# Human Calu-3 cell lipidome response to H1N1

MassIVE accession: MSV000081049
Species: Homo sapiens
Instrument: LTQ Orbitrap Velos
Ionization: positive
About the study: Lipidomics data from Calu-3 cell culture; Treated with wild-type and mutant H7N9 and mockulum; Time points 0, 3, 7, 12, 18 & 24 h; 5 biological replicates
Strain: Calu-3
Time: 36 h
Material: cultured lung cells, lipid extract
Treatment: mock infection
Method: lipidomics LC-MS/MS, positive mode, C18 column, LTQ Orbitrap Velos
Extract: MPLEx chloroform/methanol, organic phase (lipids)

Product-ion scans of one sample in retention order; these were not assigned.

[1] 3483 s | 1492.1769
data <- data.frame(mz = c(605.5229, 718.6174, 719.6274, 720.6324, 721.6191, 734.6660, 744.6064, 745.8342, 746.6414, 747.7144, 758.6331, 760.6576, 771.7291, 772.6243, 773.6967, 786.6998, 903.7090, 929.1971, 929.8636, 955.6917, 1433.1771),
  intensity = c(180, 28, 39, 328, 20, 82, 50, 99, 999, 99, 33, 131, 25, 397, 60, 61, 28, 23, 76, 24, 51))

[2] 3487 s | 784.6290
data <- data.frame(mz = c(184.1178, 488.4766, 500.4037, 506.5862, 518.6147, 520.4327, 532.4962, 587.7740, 600.7175, 601.6212, 617.3330, 618.6499, 661.6434, 722.4617, 725.5319, 741.6051, 765.0133, 766.7233, 784.6196),
  intensity = c(875, 173, 100, 131, 52, 76, 46, 109, 50, 31, 54, 57, 35, 31, 999, 241, 40, 42, 98))

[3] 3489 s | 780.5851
data <- data.frame(mz = c(182.1142, 257.9279, 268.8563, 391.3682, 442.2221, 464.0174, 504.4187, 521.3821, 524.5643, 576.4284, 590.1988, 597.6958, 621.5835, 650.0703, 657.7084, 680.2600, 721.1617, 721.8329, 722.6783),
  intensity = c(40, 74, 55, 120, 174, 40, 62, 37, 47, 132, 38, 177, 30, 40, 35, 42, 211, 999, 59))

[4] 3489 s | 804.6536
data <- data.frame(mz = c(91.0544, 93.0699, 95.0855, 105.0697, 107.0854, 117.0699, 119.0859, 121.1012, 131.0863, 133.1010, 145.1013, 184.0730, 185.0767, 186.0764, 294.3140, 320.3329, 359.2571, 387.2893, 392.2926, 413.3047, 418.3106, 446.3388),
  intensity = c(55, 36, 44, 30, 38, 34, 34, 29, 31, 32, 36, 999, 81, 26, 27, 27, 47, 194, 49, 116, 43, 28))

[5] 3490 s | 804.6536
data <- data.frame(mz = c(231.1307, 338.9294, 383.0667, 392.4536, 413.4177, 418.3915, 446.4382, 448.2458, 464.3041, 473.5160, 477.1156, 490.4520, 496.3773, 541.6022, 543.8474, 638.5944, 681.5455, 745.6373, 755.9469, 761.5978, 774.6312, 786.6195),
  intensity = c(401, 321, 320, 999, 376, 378, 88, 91, 199, 82, 259, 186, 85, 65, 93, 92, 226, 235, 69, 151, 228, 531))

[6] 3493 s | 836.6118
data <- data.frame(mz = c(184.0611, 512.1862, 540.4196, 653.5616, 777.5836, 778.5360),
  intensity = c(32, 40, 22, 147, 999, 27))

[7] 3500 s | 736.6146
data <- data.frame(mz = c(124.9998, 146.9818, 184.0731, 185.0768, 186.0775, 266.2840, 294.3156),
  intensity = c(22, 28, 999, 226, 83, 69, 253))

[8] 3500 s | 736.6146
data <- data.frame(mz = c(184.0464, 196.8657, 230.8600, 266.2600, 294.3156, 295.2783, 448.5297, 449.4766, 512.7287, 528.4603, 583.7136, 589.6229, 590.5719, 591.6270, 611.7460, 612.7022, 638.6310),
  intensity = c(163, 73, 53, 172, 998, 217, 39, 23, 24, 53, 58, 285, 845, 161, 339, 999, 31))

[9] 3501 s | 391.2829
data <- data.frame(mz = c(131.1240, 135.0610, 145.1896, 147.0889, 149.0293, 165.1625, 173.0812, 175.1906, 177.1743, 195.0874, 219.1577, 225.2820, 235.2414, 261.2025, 279.2992, 293.3016, 297.3446, 299.3293, 317.2939, 331.3516, 333.4078, 355.3970),
  intensity = c(195, 244, 325, 232, 726, 580, 242, 205, 442, 175, 158, 197, 179, 153, 999, 310, 215, 687, 527, 366, 173, 452))

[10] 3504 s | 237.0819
data <- data.frame(mz = c(95.1238, 151.1106, 163.1083, 175.8470, 181.1540, 194.9572, 201.1924, 209.0209, 219.0944),
  intensity = c(29, 43, 26, 42, 89, 999, 57, 34, 230))

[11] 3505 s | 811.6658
data <- data.frame(mz = c(184.0790, 224.0626, 542.3627, 605.8856, 606.5863, 629.7722, 687.8734, 740.6661, 752.6359, 753.7385, 756.3180, 790.0635, 805.8822),
  intensity = c(112, 49, 48, 34, 97, 94, 76, 26, 190, 999, 66, 39, 141))

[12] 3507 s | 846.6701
data <- data.frame(mz = c(184.1157, 305.8169, 438.2980, 464.5281, 466.7402, 490.4738, 526.4563, 531.4418, 578.4663, 703.6675, 723.7026, 751.3413, 787.7216, 788.5046, 802.6912, 803.6871),
  intensity = c(97, 46, 85, 173, 156, 199, 385, 66, 102, 158, 125, 110, 999, 115, 115, 190))

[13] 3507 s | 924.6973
data <- data.frame(mz = c(252.0487, 444.7778, 458.8405, 502.5516, 517.4167, 518.5496, 610.3896, 612.7222, 616.2675, 630.8372, 740.5038, 762.5846, 763.5383, 766.9382, 835.2368, 864.6156, 866.0980, 880.4846, 905.1743, 906.6990),
  intensity = c(401, 155, 183, 188, 271, 194, 302, 630, 466, 526, 494, 354, 562, 653, 302, 999, 448, 215, 187, 439))

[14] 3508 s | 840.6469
data <- data.frame(mz = c(183.9966, 501.2058, 503.1260, 515.2128, 551.2147, 559.2488, 717.4706, 781.6240),
  intensity = c(999, 27, 24, 28, 24, 42, 35, 67))

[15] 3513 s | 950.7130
data <- data.frame(mz = c(310.2868, 364.1747, 390.0887, 568.1049, 665.4236, 766.1248, 768.6077, 804.8542, 810.7059, 816.7759, 820.4381, 827.6205, 861.9668, 869.7213, 876.8330, 891.8394, 892.8639, 906.6196, 912.2826, 932.5999, 933.7582, 947.3036),
  intensity = c(244, 164, 216, 175, 206, 194, 649, 197, 232, 448, 223, 703, 176, 483, 557, 459, 238, 200, 221, 999, 986, 299))

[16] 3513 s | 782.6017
data <- data.frame(mz = c(590.7294, 599.6893, 602.5753, 620.7716, 658.6289, 664.7433, 686.0272, 722.5332, 723.5916, 753.6057, 754.3176),
  intensity = c(40, 184, 81, 54, 76, 23, 29, 50, 999, 81, 60))

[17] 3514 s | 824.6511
data <- data.frame(mz = c(183.9836, 184.9111, 186.1233, 504.3777, 639.6346, 641.7305, 682.9702, 683.7200, 726.6262, 764.7965, 765.5220, 794.9484, 824.6597),
  intensity = c(999, 102, 56, 47, 29, 38, 47, 457, 23, 51, 259, 21, 603))

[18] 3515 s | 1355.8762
data <- data.frame(mz = c(388.1782, 681.6392, 725.6293, 747.6622, 768.6709, 795.3882, 821.8937, 847.8975, 876.8966, 971.9344, 972.8298, 1096.0480, 1134.8716, 1193.7509, 1204.9431, 1206.5143, 1212.1619, 1262.8325, 1276.1678, 1286.4701, 1298.2892, 1337.9500),
  intensity = c(264, 395, 463, 374, 301, 384, 354, 328, 379, 679, 705, 352, 538, 558, 485, 297, 295, 341, 269, 338, 664, 999))

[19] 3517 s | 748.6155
data <- data.frame(mz = c(184.0310, 185.0052, 186.0745, 308.3856, 364.4098, 606.6213, 607.6843),
  intensity = c(999, 265, 82, 23, 24, 30, 105))

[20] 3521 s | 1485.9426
data <- data.frame(mz = c(512.2222, 669.8047, 681.6073, 683.7057, 722.6299, 740.5040, 755.4319, 759.0838, 766.7136, 768.6184, 822.0507, 830.9539, 973.7216, 1118.9539, 1120.7974, 1126.4746, 1174.7219, 1231.9169, 1340.9858, 1422.0702, 1426.0570, 1467.4155),
  intensity = c(369, 359, 326, 339, 697, 295, 390, 374, 604, 327, 478, 444, 411, 292, 999, 736, 560, 350, 637, 400, 301, 453))

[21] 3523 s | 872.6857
data <- data.frame(mz = c(184.0811, 310.0297, 464.5575, 465.5138, 466.4565, 490.4575, 491.4114, 493.3914, 504.3108, 505.1506, 529.1990, 563.6611, 686.8541, 687.7384, 689.8726, 703.7061, 731.8308, 774.7250, 812.5994, 813.6532, 829.8468, 854.8018),
  intensity = c(208, 78, 190, 51, 70, 63, 62, 45, 72, 42, 42, 112, 152, 999, 55, 45, 44, 53, 124, 414, 49, 112))

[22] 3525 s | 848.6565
data <- data.frame(mz = c(124.9999, 184.0731, 848.6576),
  intensity = c(25, 999, 378))

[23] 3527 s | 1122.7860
data <- data.frame(mz = c(489.2949, 516.5160, 547.1942, 559.8971, 618.6658, 634.7845, 688.4261, 731.2998, 752.6532, 797.3221, 814.5585, 819.5706, 824.7371, 838.7207, 962.7178, 972.1543, 1062.8495, 1088.0581, 1091.1719, 1094.4963, 1104.9084, 1106.1842),
  intensity = c(91, 138, 172, 188, 90, 100, 250, 104, 138, 172, 98, 159, 93, 129, 88, 114, 224, 142, 144, 89, 999, 96))

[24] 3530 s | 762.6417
data <- data.frame(mz = c(184.0132, 185.0727, 186.2209, 294.3211, 295.3190, 524.5922, 608.4547, 616.7971, 638.6395, 664.4827),
  intensity = c(999, 274, 77, 488, 88, 52, 27, 34, 108, 33))

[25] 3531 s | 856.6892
data <- data.frame(mz = c(184.0402, 304.9653, 464.3175, 519.7991, 554.2023, 558.6254, 565.1759, 569.8463, 574.5367, 592.4124, 632.6851, 702.4768, 707.3654, 733.2776, 768.0466, 770.4299, 775.8478, 797.6262, 824.8340, 838.7935, 841.3501, 846.1371),
  intensity = c(999, 100, 133, 41, 44, 79, 100, 79, 106, 79, 48, 94, 39, 168, 115, 73, 104, 87, 193, 426, 53, 88))

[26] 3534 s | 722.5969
data <- data.frame(mz = c(184.0732, 185.0768, 186.0776, 722.5978),
  intensity = c(999, 259, 107, 34))

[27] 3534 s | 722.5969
data <- data.frame(mz = c(183.9539, 184.9474, 186.0482, 539.4760, 577.5555, 705.4329, 722.5969),
  intensity = c(999, 262, 103, 21, 30, 46, 161))

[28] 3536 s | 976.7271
data <- data.frame(mz = c(310.1011, 328.1683, 372.1311, 450.4578, 529.3405, 535.6377, 585.1294, 606.4650, 659.6912, 692.6063, 707.5834, 721.6058, 814.5048, 822.5712, 880.6193, 898.8043, 916.9666, 920.3881, 939.7378, 958.0018, 958.7996, 960.3798),
  intensity = c(93, 168, 264, 163, 141, 174, 93, 243, 159, 115, 102, 139, 106, 132, 229, 215, 500, 285, 155, 642, 999, 162))

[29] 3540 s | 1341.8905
data <- data.frame(mz = c(291.2668, 399.0754, 507.1391, 553.4814, 595.7269, 605.8290, 613.2510, 651.8182, 662.3997, 787.2961, 790.7346, 795.8837, 809.7273, 827.3314, 828.7618, 845.8829, 851.0516, 1141.5496, 1179.9059, 1298.1074, 1324.0486, 1324.9955),
  intensity = c(61, 62, 124, 190, 80, 53, 129, 232, 62, 67, 160, 156, 113, 69, 115, 150, 271, 171, 159, 97, 999, 243))

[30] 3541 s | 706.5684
data <- data.frame(mz = c(184.0440, 262.1079, 342.0351, 381.2928, 387.4036, 423.4153, 467.0898, 583.5732, 664.3580, 681.4094),
  intensity = c(295, 285, 46, 102, 178, 248, 86, 999, 286, 220))
